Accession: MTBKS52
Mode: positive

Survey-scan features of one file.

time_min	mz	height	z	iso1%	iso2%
12.68	112.518	2.1e1	-	-	-
12.68	165.987	1.9e1	-	-	-
12.69	141.964	4.9e1	-	-	-
12.69	182.973	4.5e1	-	-	-
12.69	140.958	1.8e1	-	-	-
12.70	468.395	3.7e1	-	-	-
12.71	243.888	2.2e1	-	-	-
12.71	313.915	1.7e1	-	-	-
12.73	473.351	3.2e1	-	-	-
12.74	223.997	2.4e1	-	-	-
12.75	588.374	2.3e1	-	-	-
12.75	117.960	1.7e1	-	-	-
12.76	429.328	4.4e1	-	-	-
12.76	101.072	1.8e1	-	-	-
12.77	407.347	2.8e1	-	-	-
12.78	112.521	2.6e1	-	-	-
12.78	115.971	2.5e1	-	-	-
12.79	182.974	4.0e1	-	-	-
12.79	223.992	2.4e1	-	-	-
12.80	165.992	2.6e1	-	-	-
12.81	471.256	5.5e1	-	-	-
12.81	140.999	3.1e1	-	-	-
12.81	424.369	2.5e1	-	-	-
12.83	112.518	1.9e1	-	-	-
12.83	137.965	1.7e1	-	-	-
12.84	489.266	6.0e1	-	-	-
12.85	335.267	5.0e1	-	-	-
12.86	408.371	1.6e1	-	-	-
12.87	137.969	1.9e1	-	-	-
12.88	491.286	5.4e1	-	-	-
12.88	531.284	4.3e1	-	-	-
12.88	562.209	1.7e1	-	-	-
12.89	510.294	2.6e1	-	-	-
12.90	563.213	2.7e1	-	-	-
12.90	115.968	2.7e1	-	-	-
12.90	548.378	2.2e1	-	-	-
12.90	394.360	2.0e1	-	-	-
12.90	468.401	1.7e1	-	-	-
12.90	567.219	1.7e1	-	-	-
12.90	300.984	1.7e1	-	-	-
12.90	241.890	2.5e1	-	-	-
12.90	141.001	2.3e1	-	-	-
12.90	243.894	2.1e1	-	-	-
12.91	338.286	6.7e1	-	-	-
12.91	565.212	3.0e1	-	-	-
12.91	223.996	2.6e1	-	-	-
12.91	812.471	2.2e1	-	-	-
12.91	339.284	1.6e1	-	-	-
12.92	424.370	1.7e1	-	-	-
12.93	340.368	2.0e1	-	-	-
12.95	385.300	3.7e1	-	-	-
12.95	115.971	2.5e1	-	-	-
12.96	408.368	1.7e1	-	-	-
12.96	503.284	2.7e1	-	-	-
12.96	142.993	2.3e1	-	-	-
12.96	128.958	1.9e1	-	-	-
12.97	510.362	6.4e1	-	-	-
12.97	140.998	3.4e1	-	-	-
12.98	580.336	4.5e1	-	-	-
12.99	581.316	2.0e1	-	-	-
12.99	813.455	1.6e1	-	-	-
13.00	335.266	5.8e1	-	-	-
13.00	464.725	4.2e1	-	-	-
13.00	545.397	3.4e1	-	-	-
13.00	243.891	1.6e1	-	-	-
13.00	742.486	1.6e1	-	-	-
13.01	466.723	5.6e1	2	36	-
13.01	812.476	3.0e1	-	-	-
13.01	929.443	2.9e1	-	-	-
13.01	855.521	2.6e1	-	-	-
13.01	271.196	2.3e1	-	-	-
13.01	269.093	1.8e1	-	-	-
13.01	901.494	6.6e1	1	63	-
13.01	926.443	4.5e1	-	-	-
13.01	892.573	3.0e1	-	-	-
13.01	900.483	2.5e1	2	94	-
13.01	241.894	2.3e1	-	-	-
13.01	433.248	1.9e1	-	-	-
13.01	977.461	1.8e1	-	-	-
13.01	911.485	1.6e1	-	-	-
13.02	693.465	6.5e1	-	-	-
13.02	927.452	4.6e1	-	-	-
13.02	902.984	3.3e1	-	-	-
13.02	898.514	1.8e1	-	-	-
13.02	313.909	1.7e1	-	-	-
13.03	622.380	5.4e1	-	-	-
13.03	303.694	4.4e1	-	-	-
13.03	271.091	4.3e1	-	-	-
13.03	829.460	1.9e1	-	-	-
13.04	128.958	1.8e1	-	-	-
13.05	141.002	2.7e1	-	-	-
13.05	165.990	2.3e1	-	-	-
13.07	223.995	2.5e1	-	-	-
13.07	154.972	2.0e1	-	-	-
13.07	634.462	2.8e1	-	-	-
13.07	341.269	2.1e1	-	-	-
13.08	143.966	4.2e1	-	-	-
13.08	186.983	3.4e1	-	-	-
13.10	713.483	1.9e1	-	-	-
13.11	891.564	7.3e1	-	-	-
